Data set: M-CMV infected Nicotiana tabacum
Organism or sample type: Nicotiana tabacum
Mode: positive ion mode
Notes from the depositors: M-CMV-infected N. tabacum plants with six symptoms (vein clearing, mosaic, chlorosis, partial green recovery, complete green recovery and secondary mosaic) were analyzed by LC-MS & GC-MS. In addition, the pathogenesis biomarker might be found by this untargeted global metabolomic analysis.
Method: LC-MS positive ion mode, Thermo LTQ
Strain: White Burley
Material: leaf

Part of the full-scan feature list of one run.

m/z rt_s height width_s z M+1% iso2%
330.1 280 6.2e4 3 - - -
431.4 280 2.8e4 2 1 44 -
358.3 280 2.1e4 2 - - -
267.3 280 2.0e4 3 - - -
270.4 280 2.0e4 3 - - -
312.4 280 1.9e4 4 - - -
284.3 280 1.6e4 3 - - -
545.6 280 1.3e4 5 - - -
537.6 280 1.2e4 2 - - -
257.2 280 1.2e4 5 - - -
335.3 281 2.1e4 4 - - -
794.1 281 1.8e4 4 - - -
192.1 281 1.2e4 10 - - -
631.4 281 1.4e4 2 1 57 -
322.3 281 1.3e4 6 - - -
466.2 282 3.5e4 2 1 34 22
363.3 282 3.0e4 2 - - -
305.3 282 2.8e4 8 - - -
523.5 282 2.6e4 2 1 37 -
471.4 282 2.5e4 2 - - -
518.2 282 1.8e4 3 - - -
404.3 282 1.1e4 2 - - -
412.3 282 1.4e4 3 - - -
927.3 282 1.1e4 2 - - -
479.4 283 5.7e4 2 1 34 -
301.3 283 5.1e4 8 - - -
389.4 283 2.5e4 3 - - -
235.1 283 2.5e4 3 - - -
474.3 283 1.8e4 2 - - -
157.1 283 1.6e4 11 - - -
236.1 283 1.6e4 7 - - -
411.4 283 1.3e4 2 - - -
881.6 283 1.1e4 5 - - -
245.2 283 1.4e4 3 - - -
223.1 284 3.7e4 2 - - -
191.1 284 1.1e4 7 - - -
177.1 284 1.1e4 6 - - -
339.4 284 4.8e4 2 - - -
338.3 284 2.2e4 2 - - -
344.3 284 1.9e4 3 - - -
